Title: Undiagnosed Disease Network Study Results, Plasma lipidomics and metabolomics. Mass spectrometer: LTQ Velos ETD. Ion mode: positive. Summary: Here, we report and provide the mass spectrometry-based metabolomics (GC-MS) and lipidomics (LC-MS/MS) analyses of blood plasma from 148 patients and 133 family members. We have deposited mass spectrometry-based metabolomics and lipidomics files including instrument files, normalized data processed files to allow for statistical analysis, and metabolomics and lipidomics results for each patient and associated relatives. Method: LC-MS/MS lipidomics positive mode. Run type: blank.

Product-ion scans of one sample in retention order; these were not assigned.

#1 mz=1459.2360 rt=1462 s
1324.2551:100 1412.2323:79 1249.6775:76 1443.1532:72 1426.3290:64 1338.2849:47 1171.0699:34 1250.3905:30 1127.0073:24 1443.8062:23 1236.0549:23 1337.5549:21 1373.0073:19 1427.8613:19 1148.1384:19 1322.9633:19 1063.7885:19 1162.0336:18 1176.0010:17 1400.9585:17 1237.0963:16 1376.0796:16 1354.0192:16 1451.9719:15 1161.0630:15 1312.9795:15 1369.0594:14 1122.9258:13 1434.0736:12 910.0803:12 1365.1320:11 1310.6506:11 1413.2112:11 417.0444:11 1248.0480:10 1246.9674:10

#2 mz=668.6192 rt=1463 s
311.2952:100 283.2640:97 668.6195:12

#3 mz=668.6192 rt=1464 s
311.3650:100 283.3372:82 650.7266:10

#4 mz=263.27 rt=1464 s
132.1385:100 104.9924:4

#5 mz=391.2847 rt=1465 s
149.0236:100 150.0270:61 99.0444:5 278.7282:5 113.0602:5 374.3070:5 272.7431:5 165.0069:4 301.0897:4 109.1016:4 201.9395:4 327.6644:4 220.0921:4 193.1904:4 345.8820:4 194.7746:4

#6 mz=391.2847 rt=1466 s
149.0137:100 280.2105:90 279.1576:50 150.1071:49 374.3049:41 375.2341:28 167.0336:24 71.0737:17 262.2350:15 114.1092:14 357.1989:14 168.0386:13 332.2870:10 373.4272:9 261.1879:9 195.1217:7 356.2728:5 333.2454:5 97.1265:5 278.0606:4 99.0483:4 304.2532:4 196.1581:4 346.2600:4 157.1028:3 334.3230:3 329.3180:3 348.2734:3 169.0654:3 72.0507:3

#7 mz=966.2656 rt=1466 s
281.0515:100 355.0706:99 341.0184:88 359.0291:87 299.0622:83 221.0847:82 149.0452:74 225.0433:54 415.0373:41 285.0101:33 239.0953:30 344.9774:24 429.0896:20 400.9851:18 147.0659:16 266.9998:15 207.0326:14 167.0556:12 326.9658:12 475.0046:6 209.0112:5 295.1035:5 418.9971:5 311.2958:5 223.0652:5 324.9876:4 460.9522:3 312.2991:3

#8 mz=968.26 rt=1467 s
221.0848:100 281.0518:93 149.0453:90 299.0624:83 341.0186:74 355.0707:73 359.0292:67 225.0432:60 357.0683:38 356.0715:35 285.0095:32 282.0519:30 342.0197:30 239.0957:29 300.0625:28 415.0372:28 343.0168:27 361.0272:24 417.0354:23 360.0287:22 147.0661:20 429.0893:20 283.0485:19 416.0412:19 301.0588:18 344.9755:14 267.0003:13 223.0821:13 167.0552:13 222.0862:13 400.9845:12 431.0880:12 207.0319:12 226.0441:10 286.0092:10 346.9731:9

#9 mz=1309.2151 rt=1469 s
1277.0973:100 1189.1366:21 1293.1329:18 1188.0779:5 1101.2260:4 1115.0902:3

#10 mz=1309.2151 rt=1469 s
1276.2218:100 1188.2784:23 1292.2476:20 1187.3434:6 1291.1210:5 1114.2499:4 1100.2123:4 1274.7095:3

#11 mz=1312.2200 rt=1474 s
1279.2393:100 1191.1674:47 1295.1656:46 1278.5273:23 1190.1689:11 1294.0826:10 1103.2180:6 1205.3058:4 1189.1932:4 1117.1630:4 1277.5571:3

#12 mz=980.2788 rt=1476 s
429.1136:100 503.1850:82 281.0952:59 355.1027:47 341.0668:28 299.0581:15 415.0756:8 963.3725:8 267.0558:7 359.0484:6 502.4932:6 325.0290:5 221.1318:5 265.0898:4 295.1904:3

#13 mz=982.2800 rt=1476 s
221.0849:100 149.0452:92 281.0516:89 299.0623:76 355.0709:69 341.0187:69 225.0435:66 359.0291:66 239.0953:37 357.0685:36 356.0717:32 285.0099:32 343.0169:31 360.0293:30 415.0371:29 282.0522:29 342.0190:28 361.0273:28 300.0629:23 283.0492:22 222.0852:22 301.0597:20 417.0362:20 147.0659:19 207.0328:17 429.0902:17 416.0381:16 223.0813:16 344.9765:14 226.0435:12 431.0887:12 167.0557:12 267.0002:11 400.9849:11 286.0112:10 430.0905:10

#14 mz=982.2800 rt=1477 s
429.1476:100 431.0987:84 505.1346:81 281.0856:79 503.1476:71 430.1349:65 504.1694:58 355.1023:57 341.0502:32 283.0635:29 357.0912:28 356.1362:28 282.0957:27 299.0377:22 965.3420:21 343.0350:16 342.0502:15 267.0217:10 964.6885:9 358.9999:9 300.0465:8 415.1564:8 301.0468:8 221.0835:8 325.0198:7 417.0941:7 327.0902:6 416.0760:6 265.1136:6 360.0688:5 269.0290:4 249.0641:4 361.1098:4 285.0218:4 251.0144:4 369.1498:3

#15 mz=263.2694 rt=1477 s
132.1386:100

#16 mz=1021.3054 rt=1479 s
663.6834:100 960.8269:24 891.4198:21 719.7452:21 976.3987:14 949.7670:13 992.4464:12 783.7115:11 962.0946:11 530.7430:11 1003.1356:10 801.3586:10 900.6277:10 947.4927:9 984.0170:9 800.6324:8 875.4274:7 576.4972:7 651.7530:7 351.3478:7 946.0145:7 625.4152:7 934.0156:6 893.7570:6 962.8320:6 629.4083:6 993.7802:6 978.7675:6 823.2542:6 945.0562:5 552.0338:5 972.7640:5 693.6234:5 335.3011:5 289.2899:5 626.5245:5

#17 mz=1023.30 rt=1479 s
1005.0438:100 965.7202:97 734.6742:86 820.0041:47 484.3069:43 1001.9093:41 665.8814:38 968.2729:37 1005.9341:36 986.9142:34 903.7512:31 664.7451:28 963.0092:27 749.3734:25 855.3620:25 931.8619:23 763.8202:23 982.2787:22 606.2840:22 938.4894:19 946.4814:18 935.1967:17 909.0889:17 785.8820:17 579.2518:16 866.7542:14 405.2103:14 688.7478:14 736.4792:11 962.1425:11 817.2563:10 988.0681:10 381.0080:10 723.8672:9 712.3487:8 671.6013:8

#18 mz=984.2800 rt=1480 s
431.1500:100 505.1353:97 430.1450:64 429.1633:53 281.1223:53 283.1598:44 432.1155:43 507.1584:42 504.1519:42 506.1516:42 357.0767:38 355.1326:37 967.2175:36 282.0668:32 433.1354:32 503.1315:29 356.1506:29 341.0848:21 343.0374:20 358.1681:18 301.1426:17 299.0368:16 342.1117:16 284.0768:11 359.0381:11 300.0234:9 267.1626:9 417.1866:9 285.0828:8 344.1198:8 268.9810:8 361.1950:7 345.0927:6 223.1438:5 302.0787:4 418.1472:4

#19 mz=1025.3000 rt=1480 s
1007.0087:100 965.3196:51 1008.0664:47 983.7911:43 966.2120:34 960.5018:32 909.5869:30 569.1230:25 311.3097:21 871.6852:20 889.6547:18 999.1704:18 635.3815:18 723.9915:17 832.7129:17 405.2635:17 1008.9246:17 803.3444:16 989.5468:16 931.6661:15 938.0768:15 679.7561:15 724.6868:15 837.5097:14 627.3960:14 982.0034:14 542.5221:14 385.1831:12 773.7618:12 710.7515:12 803.9562:12 854.8135:12 866.8910:12 888.8575:12 591.4581:12 881.8566:12

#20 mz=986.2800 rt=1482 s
431.0965:100 507.1270:88 432.0712:80 283.0611:78 433.0695:77 505.1179:70 506.1078:69 969.1989:47 430.2147:46 357.1006:46 434.0908:37 508.1307:36 281.0175:35 358.0797:34 282.0629:33 284.0625:30 343.0025:29 285.0006:28 429.0858:28 359.1039:28 356.0881:27 504.1430:26 967.9845:24 301.0595:21 355.0420:20 509.0686:19 343.9901:19 345.0100:15 342.1106:14 435.0862:13 503.1700:13 299.1422:12 341.0309:12 300.0430:11 267.0316:10 267.9696:10

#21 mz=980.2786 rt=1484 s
281.0517:100 221.0849:85 149.0452:83 355.0711:80 341.0187:73 299.0623:67 225.0434:61 359.0296:55 356.0711:46 342.0189:42 300.0638:35 285.0098:33 282.0528:32 415.0371:29 360.0284:29 239.0956:26 416.0383:21 222.0852:19 429.0901:16 207.0336:15 430.0869:13 226.0446:12 147.0657:12 266.9998:11 286.0119:10 400.9852:10 344.9790:10 326.9674:8 150.0450:7 240.0980:7 577.6909:6 649.2963:6 323.7226:5 203.8780:5 669.7184:5 327.7604:5

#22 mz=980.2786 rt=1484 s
429.1186:100 504.1658:83 430.1263:76 503.1152:74 281.0501:63 355.0731:55 341.0299:33 282.0477:28 356.1873:25 964.2964:23 299.0338:19 342.0083:15 415.0588:11 221.0385:7 416.0701:7 265.0444:6 267.0772:6 359.0199:5 300.0766:5 963.2958:4 325.0757:4 370.1532:3 268.0148:3 249.0757:3 359.9635:3

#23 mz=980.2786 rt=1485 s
281.0515:100 355.0708:91 221.0849:91 341.0184:83 299.0625:82 149.0452:76 359.0294:75 225.0434:56 415.0374:49 239.0951:34 285.0100:31 429.0894:21 147.0658:18 344.9766:16 400.9850:15 267.0005:12 207.0328:12 167.0561:11 326.9666:11 475.0046:8 295.1066:5 324.9858:5 418.9973:5 570.4144:3

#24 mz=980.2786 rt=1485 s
429.1168:100 503.1260:89 281.0737:52 355.1060:45 341.0466:26 299.0042:15 963.2186:13 415.1219:8 267.0764:7 359.0222:5 429.8219:5 324.9968:4 221.0948:4 295.1292:3 369.1708:3

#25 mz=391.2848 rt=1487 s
148.9998:100 280.1525:78 149.9770:47 279.1013:46 375.2926:33 374.2822:32 113.0987:31 167.0957:17 71.0880:16 114.1116:14 262.1974:13 261.1241:12 168.0681:10 373.3716:9 357.2436:9 333.0130:7 332.0790:6 99.0835:4 346.2859:4 157.1376:4 356.3023:4 350.2138:3 348.2130:3

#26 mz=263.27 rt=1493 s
132.1385:100

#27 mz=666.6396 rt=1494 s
311.2951:100 666.6414:25 312.2986:12

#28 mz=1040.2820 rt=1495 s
355.0706:100 281.0515:87 221.0850:74 299.0624:68 149.0452:58 341.0186:52 359.0292:50 225.0434:44 285.0099:39 415.0374:30 239.0949:25 400.9864:18 266.9998:16 344.9774:14 147.0659:12 429.0909:9 326.9646:9 207.0324:9 167.0555:7 418.9978:7 295.1045:4 209.0128:4 460.9528:4 314.0921:3 268.9789:3 223.0634:3 655.8565:3 691.0608:3 628.7980:3

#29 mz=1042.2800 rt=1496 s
355.0703:100 1024.7487:97 221.0846:92 149.0450:92 299.0620:82 281.0516:81 225.0427:55 356.0714:54 359.0283:50 285.0106:48 341.0185:46 910.6615:38 357.0681:36 239.0950:31 982.7094:30 342.0200:26 300.0648:22 343.0132:21 415.0359:21 282.0512:19 301.0593:19 222.0847:18 416.0343:18 147.0658:17 207.0323:16 240.0960:16 360.0287:16 361.0295:14 287.0047:14 227.0387:13 275.7069:12 210.1256:12 560.0021:12 827.5511:12 1023.9507:11 836.2440:11

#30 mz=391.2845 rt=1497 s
149.0237:100 150.0270:42 97.0644:7 99.0435:5 274.0146:4 174.1582:4 287.8832:4 324.3076:4 378.0003:4 99.9149:4 356.1781:4 270.8751:3 114.8885:3 195.2108:3 187.7953:3

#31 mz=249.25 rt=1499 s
132.1033:100 118.0883:27 231.1205:14

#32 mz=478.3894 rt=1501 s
461.3227:100 460.4450:82 459.6838:30 443.3087:27 418.2890:22 419.3285:20 393.2052:13 391.0399:12 421.1666:12 442.2506:11 469.5001:9 435.3452:9 417.3896:9 434.4074:8 415.2627:8 420.3165:8 337.3010:7 365.1831:6 416.3161:6 113.0626:6 348.3356:6 293.3474:6 335.3190:6 307.2808:5 377.2940:5 305.3074:5 332.3170:5 309.2076:5 462.1924:5 123.0747:5 157.1247:5 389.3466:5 379.1534:4 451.3200:4 363.1964:4 153.1893:4

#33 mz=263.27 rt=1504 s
132.1385:100

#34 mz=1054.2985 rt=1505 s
221.0849:100 355.0707:99 281.0517:87 149.0452:83 299.0619:75 225.0435:63 341.0184:58 359.0291:50 356.0710:48 285.0096:38 239.0953:33 415.0372:30 282.0520:28 400.9851:26 342.0185:24 416.0381:23 360.0301:23 300.0625:21 222.0854:21 344.9774:18 147.0656:17 207.0332:15 267.0002:15 226.0439:13 401.9863:12 429.0878:11 167.0552:10 286.0129:10 240.0970:9 345.9776:7 430.0872:7 150.0436:6 326.9667:5 418.9946:5 283.0345:4 508.1830:4

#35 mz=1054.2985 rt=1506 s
355.0707:100 221.0847:77 281.0517:76 299.0622:67 149.0451:61 341.0184:53 359.0290:49 225.0434:44 415.0369:34 285.0099:34 239.0949:30 400.9855:20 344.9766:16 147.0658:13 266.9993:13 207.0325:11 429.0880:11 326.9659:9 167.0557:8 418.9971:7 475.0056:5 324.9850:5 460.9536:4 283.0311:3

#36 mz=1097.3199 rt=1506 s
1061.6787:100 1079.0184:85 1080.1051:65 1037.0000:63 487.3454:52 992.8618:48 812.9684:45 967.3512:42 1078.1075:40 1084.4618:39 976.8703:34 555.5260:30 853.6141:30 747.7614:30 1002.4186:29 756.1564:26 380.2838:24 1024.1237:23 577.1904:23 768.8230:22 922.3531:20 807.8297:19 765.6609:18 1037.6798:16 617.5574:16 537.4777:15 1077.2040:14 1080.9591:10 759.5125:8 779.5457:7 544.5225:6 841.6525:6

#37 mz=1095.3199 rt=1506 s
1035.2288:100 1078.0111:80 945.8798:74 1076.3330:74 1010.7636:73 989.1782:60 964.0639:55 523.7104:49 1022.0092:46 1032.0370:41 904.9902:40 990.9290:37 615.3206:36 497.3404:35 1047.3838:35 977.2687:33 637.4310:33 1061.3734:31 1060.2993:31 1074.7640:31 1051.1216:29 803.0097:27 1050.1155:26 393.2947:24 768.7507:24 749.3298:24 575.3857:23 1036.0349:23 905.7643:23 624.1024:22 959.7626:21 279.2745:20 915.8925:19 853.5550:18 1080.4806:18 1046.5094:18

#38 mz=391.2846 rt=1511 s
149.0169:100 280.1223:97 279.1110:52 150.0326:51 113.0987:32 374.3061:32 375.2744:31 167.0884:21 71.0553:19 262.1669:18 114.1106:16 168.0379:13 357.1907:11 261.1469:9 373.4034:8 332.1662:7 333.2800:5 334.1579:5 195.1304:5 157.1832:4 99.1118:4 384.2542:4 260.3123:3 346.1374:3

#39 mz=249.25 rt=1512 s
132.1543:100 118.0985:26 231.1923:12 203.1091:3

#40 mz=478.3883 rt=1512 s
97.0646:100 99.0441:93 459.4328:82 113.0595:71 115.0753:69 109.1006:65 95.0856:61 101.0596:46 233.0178:46 111.0799:45 415.8951:41 389.3401:40 347.9150:39 151.9421:37 162.8391:35 358.1469:32 136.9156:32 196.8074:28
